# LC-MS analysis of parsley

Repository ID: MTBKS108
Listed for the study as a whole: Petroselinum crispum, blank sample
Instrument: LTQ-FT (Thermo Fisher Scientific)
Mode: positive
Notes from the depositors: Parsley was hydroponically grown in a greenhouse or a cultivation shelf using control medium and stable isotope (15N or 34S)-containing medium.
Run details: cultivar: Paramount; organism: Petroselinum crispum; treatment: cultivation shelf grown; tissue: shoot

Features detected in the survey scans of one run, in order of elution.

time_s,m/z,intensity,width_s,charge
2951,349.115,1.5e4,21,-
2953,504.283,6.8e4,13,1
2953,530.190,2.9e4,21,1
2953,440.252,2.0e4,13,-
2956,497.181,1.6e4,13,-
2958,995.311,6.1e4,11,1
2958,483.137,1.9e4,17,1
2960,545.205,7.8e4,13,1
2960,456.246,1.6e4,17,-
2960,484.221,1.5e4,15,-
2966,609.352,4.5e4,13,1
2968,449.240,1.1e5,13,1
2968,317.197,8.3e4,13,1
2968,464.252,3.2e4,13,1
2968,295.104,1.5e4,22,-
2971,486.257,2.7e4,13,1
2973,462.236,2.3e4,13,1
2975,737.131,4.1e4,22,1
2975,565.159,3.8e4,41,-
2977,521.335,8.7e4,13,1
2977,713.328,4.0e4,17,1
2977,535.112,2.7e4,20,1
2977,538.362,2.6e4,15,1
2982,609.185,6.5e4,13,1
2982,683.390,3.4e4,15,1
2982,607.170,1.7e4,13,1
2984,597.258,2.0e4,11,1
2984,632.296,1.8e4,13,1
2984,579.247,1.8e4,13,1
2986,436.220,2.9e4,13,1
2988,755.414,2.2e4,21,1
2988,483.189,2.1e4,17,1
2988,1256.286,1.8e4,18,1
2990,1169.279,4.4e4,20,-
2990,614.065,3.6e4,18,-
2992,515.613,4.4e4,8,-
2992,522.659,4.0e4,10,-
2992,103.825,2.6e4,16,-
2992,518.988,2.5e4,18,1
2992,519.236,2.3e4,18,1
2992,512.182,1.9e4,8,-
2992,526.233,1.9e4,8,-
2992,515.626,1.8e4,14,1
2992,512.157,1.7e4,6,1
2992,522.646,1.7e4,10,-
2992,522.672,1.6e4,14,1
2992,526.246,1.5e4,10,-
2994,271.061,1.2e5,20,1
2996,1255.283,2.9e4,19,-
2996,1285.296,2.1e4,16,1
2996,613.057,2.0e4,20,-
2996,1170.285,2.0e4,20,-
2996,519.068,1.6e4,16,1
2996,585.276,1.5e4,12,1
2998,741.210,6.4e4,14,1
2998,459.225,3.9e4,16,1
3002,595.264,8.0e4,14,1
3004,419.230,4.4e4,14,1
3004,407.084,3.8e4,8,1
3006,537.221,2.7e4,13,1
3008,466.267,4.1e4,11,1
3008,476.179,2.1e4,13,-
3011,707.223,4.1e4,13,1
3011,565.158,3.0e4,177,-
3013,711.196,9.3e4,11,1
3013,653.165,9.3e4,45,-
3013,763.250,2.0e4,11,-
3018,609.351,5.3e4,13,1
3018,584.267,1.7e4,13,-
3018,462.236,1.7e4,15,1
3018,695.223,1.6e4,13,-
3020,339.093,7.5e4,8,-
3020,651.137,2.9e4,41,-
3020,823.236,2.2e4,17,1
3022,442.267,8.1e4,15,1
3022,1037.228,2.8e4,15,1
3022,533.202,1.7e4,13,-
3022,495.246,1.7e4,10,1
3026,525.199,1.2e5,15,1
3026,571.133,2.0e4,19,-
3028,501.148,3.2e4,15,1
3028,1067.239,1.7e4,13,1
3030,649.291,1.1e5,13,1
3030,696.218,1.9e4,21,1
3030,637.274,1.9e4,15,-
3032,423.167,4.2e4,13,1
3037,763.249,2.1e4,15,1
3039,659.275,1.1e5,13,1
3039,385.187,2.1e4,7,1
3039,709.275,1.9e4,15,1
3039,675.271,1.7e4,13,1
3041,818.220,5.9e4,13,1
3041,565.122,1.9e4,24,1
3041,693.171,1.8e4,17,1
3041,500.273,1.8e4,19,1
3043,421.209,7.7e4,15,-
3043,385.188,4.1e4,11,1
3045,403.198,3.5e4,15,1
3049,301.072,4.7e4,20,1
3049,644.075,2.0e4,15,1
3049,1199.287,1.8e4,20,1
3049,1023.288,1.7e4,15,1
3052,610.238,1.0e5,13,1
3052,593.212,6.8e4,13,1
3052,575.201,2.5e4,13,1
3052,557.190,1.9e4,13,1
3054,468.216,2.1e4,17,1
3056,571.133,2.5e4,20,1
3061,995.311,2.6e4,14,1
3061,541.252,1.7e4,23,1
3063,460.183,1.2e5,16,1
3063,442.266,9.3e4,16,1
3063,425.146,4.9e4,16,1
3063,443.157,3.3e4,16,1
3063,851.267,2.7e4,16,1
3063,407.135,2.4e4,16,1
3065,807.350,1.1e5,11,1
3068,476.178,5.8e4,14,1
3068,481.113,2.5e4,18,1
3070,586.282,4.8e4,11,1
3070,500.273,2.1e4,14,1
3070,497.108,1.8e4,14,1
3070,607.336,1.7e4,14,1
3072,527.245,4.3e4,11,1
3077,767.207,6.5e4,14,1
3077,693.280,2.8e4,25,1
3077,695.296,2.2e4,14,1
3077,651.137,2.2e4,206,-
3079,439.256,2.3e4,14,1
3079,677.193,2.1e4,16,2
3081,295.103,1.7e4,18,-
3084,935.325,3.9e4,12,1
3084,512.273,1.8e4,12,1
3086,487.196,3.3e4,23,1
3088,890.502,1.2e5,11,1
3088,631.206,9.3e4,16,1
3091,888.436,2.9e4,17,2
3091,676.318,1.8e4,11,2
3095,427.147,6.5e4,11,1
3095,442.256,4.6e4,17,1
3095,559.190,2.8e4,11,-
3095,751.238,2.1e4,15,1
3097,1088.551,1.3e5,13,2
3097,821.370,7.4e4,11,1
3097,293.197,7.2e4,15,1
3097,871.457,6.2e4,13,1
3097,656.331,4.7e4,15,2
3097,470.298,4.6e4,15,1
3097,868.448,4.0e4,13,2
3097,887.432,3.7e4,15,-
3097,706.354,3.2e4,11,-
3097,663.307,2.5e4,13,-
3097,587.295,2.4e4,15,1
3097,953.417,2.4e4,11,-
3097,1080.570,2.2e4,13,2
3097,893.441,2.2e4,17,1
3097,1088.052,2.1e4,13,-
3097,529.179,1.9e4,11,-
3097,849.476,1.7e4,15,1
3097,875.934,1.5e4,13,-
3099,447.222,1.0e5,17,1
3099,902.387,9.7e4,17,1
3099,717.431,4.1e4,15,1
3099,444.214,3.9e4,17,2
3099,873.435,2.4e4,17,1
3099,1300.680,2.3e4,15,2
3099,281.110,1.6e4,26,2
3101,1045.255,2.2e4,17,1
3101,963.263,1.9e4,13,1
3103,478.152,5.4e4,24,-
3108,407.083,1.1e5,13,1
3110,287.186,3.1e4,6,1
3112,449.240,8.5e4,13,1
3112,416.193,3.7e4,18,1
3112,487.196,2.3e4,13,1
3112,317.197,1.7e4,18,1
3121,429.141,4.3e4,14,1
3121,446.168,3.6e4,14,1
3124,665.174,1.1e5,12,1
3124,656.315,7.3e4,12,1
3124,639.289,2.3e4,12,1
3140,921.308,2.6e4,15,1
3140,508.184,1.6e4,15,1
3143,857.219,3.0e4,15,1
3145,723.180,4.1e4,15,1
3152,637.179,9.8e4,15,1
3152,459.188,1.6e4,15,1
3155,641.268,8.9e4,20,1
3155,783.239,3.6e4,15,1
3157,751.248,7.4e4,13,1
3157,720.194,6.0e4,15,2
3157,658.295,5.0e4,20,1
3157,444.152,1.7e4,18,1
3160,466.266,9.7e4,13,1
3162,879.886,1.2e5,23,1
3162,1099.107,5.9e4,20,-
3162,880.287,5.9e4,23,-
3162,473.240,2.5e4,15,1
3165,880.086,1.1e5,23,1
3165,879.686,9.0e4,23,1
3165,880.488,2.8e4,20,-
3165,879.486,2.1e4,23,-
3168,483.136,3.3e4,15,1
3168,627.289,3.3e4,13,1
3168,644.315,2.4e4,15,1
3170,455.157,3.4e4,15,1
3170,857.219,2.6e4,15,1
3170,721.238,2.4e4,15,1
3170,1100.610,1.9e4,25,-
3170,659.258,1.6e4,15,1
3173,633.259,3.0e4,28,1
3175,851.266,2.6e4,17,1
3178,677.285,3.2e4,17,1
3180,647.274,5.2e4,15,1
3183,650.269,2.0e4,15,1
3183,453.141,1.6e4,15,-
3185,514.288,3.8e4,12,1
3188,827.208,3.1e4,17,-
3190,442.266,5.2e4,15,1
3190,1043.310,1.6e4,15,1
3193,592.299,4.1e4,15,1
3193,538.220,3.0e4,17,1
3195,496.183,2.2e4,14,1
3200,721.237,2.7e4,14,1
3202,664.293,2.2e4,12,1
3204,411.093,1.2e5,24,1
3204,575.142,5.0e4,21,1
3204,592.169,2.8e4,21,1
3204,324.208,1.6e4,432,-
3209,865.354,5.1e4,12,1
3212,879.297,8.8e4,14,1
3212,815.245,2.9e4,17,1
3214,619.279,7.0e4,16,1
3214,797.197,6.7e4,14,1
3219,456.282,4.5e4,24,1
3223,331.122,3.0e4,19,1
3223,861.160,2.5e4,14,1
3226,661.291,1.6e4,16,1
3228,763.214,2.1e4,16,1
3230,635.201,2.8e4,14,1
3233,995.382,7.4e4,12,1
3233,514.288,5.0e4,14,1
3237,649.290,1.8e4,17,1
3237,801.229,1.5e4,33,1
3245,528.267,2.0e4,15,1
3247,526.230,7.0e4,17,1
3247,509.204,6.5e4,17,1
3250,616.293,1.8e4,19,1
3250,547.160,1.7e4,17,1
3254,476.180,3.4e4,12,2
3257,1023.339,1.1e5,15,1
3257,1027.315,4.0e4,12,1
3259,490.172,8.8e4,22,1
3262,685.180,4.5e4,15,1
3262,809.256,1.6e4,15,1
3267,677.285,1.7e4,15,1
3269,675.269,8.2e4,15,1
3269,373.141,3.8e4,17,1
3274,581.261,6.7e4,15,1
3274,477.212,1.5e4,17,1
3276,492.167,2.1e4,17,1
3281,563.142,5.8e4,14,1
3286,533.259,1.1e5,14,1
3288,549.233,1.3e5,14,1
3288,733.202,5.8e4,14,2
3288,556.336,1.7e4,14,1
3291,1005.273,8.2e4,14,1
3293,718.296,1.6e4,16,1
3295,947.235,2.1e4,23,1
3297,471.152,5.3e4,25,1
3297,797.198,2.1e4,16,1
3300,559.130,7.6e4,29,1
3300,655.170,2.3e4,16,1
3300,847.236,2.2e4,16,1
3300,395.106,2.0e4,27,1
3300,395.082,1.6e4,9,-
3300,1011.286,1.5e4,16,1
3302,747.254,1.0e5,14,1
3302,953.243,7.2e4,20,1
3302,582.251,6.2e4,14,1
3302,635.220,3.6e4,23,1
3302,1175.337,2.8e4,16,1
3302,436.126,2.6e4,25,-
3304,654.094,9.6e4,27,-
3304,612.060,3.8e4,29,1
3304,583.106,2.4e4,27,1
3304,598.107,2.3e4,29,-
3306,581.130,5.1e4,27,1
3306,586.108,4.3e4,20,2
3306,664.295,2.9e4,11,1
3306,541.137,1.5e4,25,1
3309,1134.318,1.1e5,23,1
3309,831.240,6.8e4,14,1
3311,597.104,1.3e5,29,-
3311,397.104,2.2e4,14,1
3311,655.098,2.0e4,27,1
3311,576.157,1.6e4,29,1
3318,456.282,6.0e4,21,1
3318,839.266,2.1e4,14,1
3320,309.098,2.6e4,18,1
3322,490.173,9.1e4,16,1
3325,675.269,8.4e4,14,1
3325,661.290,4.7e4,23,1
3325,827.244,1.7e4,12,1
3329,549.233,4.0e4,12,1
3329,981.366,3.3e4,14,1
3329,488.245,3.1e4,26,1
3329,533.259,2.3e4,12,1
3332,647.274,3.1e4,14,1
3334,831.240,6.6e4,12,1
3339,671.110,7.6e4,16,1
3341,639.172,1.3e5,22,1
3341,418.209,8.2e4,21,1
3341,670.103,4.0e4,20,-
3343,644.151,1.3e5,16,2
3343,636.165,3.0e4,20,2
3343,1286.301,1.9e4,18,1
3343,587.254,1.6e4,11,-
3346,952.245,3.7e4,16,2
3346,584.268,2.3e4,16,-
3348,494.169,1.3e5,22,1
3348,906.253,2.3e4,17,-
3348,1255.371,1.6e4,20,1
3350,923.290,9.8e4,17,1
3350,662.249,9.4e4,21,1
3350,887.269,4.0e4,17,1
3350,723.219,4.0e4,15,1
3350,741.229,3.7e4,17,1
3350,1357.425,2.5e4,15,1
3350,471.128,2.1e4,22,-
3350,1271.341,1.9e4,20,1
3352,271.082,1.3e5,22,1
3352,648.233,5.0e4,21,1
3352,761.235,5.0e4,17,1
3352,291.087,4.0e4,27,-
3352,307.104,3.8e4,22,-
3352,634.196,3.7e4,22,1
3352,1069.253,2.7e4,19,1
3352,906.242,1.9e4,15,-
3352,634.175,1.8e4,24,1
3352,454.154,1.7e4,23,-
3355,617.170,5.6e4,23,1
3355,417.120,3.2e4,23,1
3355,289.093,2.9e4,22,-
3355,617.150,2.2e4,23,1
3355,1106.364,1.7e4,11,1
3355,923.227,1.7e4,13,2
3355,678.244,1.5e4,23,-
3357,649.217,8.7e4,14,1
3357,599.180,6.3e4,19,1
3357,615.129,2.4e4,14,2
3357,310.101,2.3e4,24,-
3357,701.198,1.7e4,21,-
3359,665.175,5.3e4,12,1
3359,683.186,3.7e4,14,1
3359,829.225,3.7e4,12,1
3359,847.210,3.6e4,8,1
3359,1299.378,3.2e4,12,1
3359,847.188,3.1e4,14,1
3359,677.286,2.9e4,16,1
3359,1175.245,2.1e4,16,1
3361,865.247,1.1e5,10,1
3361,1241.333,8.8e4,12,1
3361,397.103,6.6e4,6,-
3361,1011.218,1.8e4,14,1
3361,645.261,1.5e4,20,-
3362,519.116,5.8e4,41,1
3362,703.192,3.9e4,22,-
3364,581.562,2.8e4,27,-
3364,526.178,2.5e4,12,-
3364,649.979,2.4e4,29,-
3364,552.485,2.4e4,27,-
3364,789.253,1.6e4,10,-
3366,971.256,1.7e4,29,1
3368,479.158,6.5e4,14,1
3368,576.157,5.4e4,25,1
3368,1048.321,3.5e4,21,1
3368,613.890,3.0e4,12,-
3368,519.210,2.9e4,48,1
3368,581.583,2.7e4,18,-
3368,690.626,2.7e4,12,-
3368,562.950,2.7e4,47,-
3368,650.001,2.6e4,14,-
3368,526.196,2.5e4,18,-
3368,480.440,2.1e4,14,-
3368,612.644,2.0e4,47,-
3368,748.639,2.0e4,50,-
3368,395.026,1.9e4,33,-
3368,677.019,1.9e4,48,-
3368,789.280,1.7e4,29,-
3368,436.116,1.7e4,14,-
3368,675.747,1.7e4,45,-
3368,673.218,1.6e4,48,-
3368,610.564,1.5e4,48,-
3370,395.081,1.1e5,16,1
3370,789.161,1.0e5,29,1
3370,437.129,9.1e4,16,-
3370,581.130,8.0e4,44,1
3370,490.174,7.9e4,26,1
3370,413.101,7.4e4,35,1
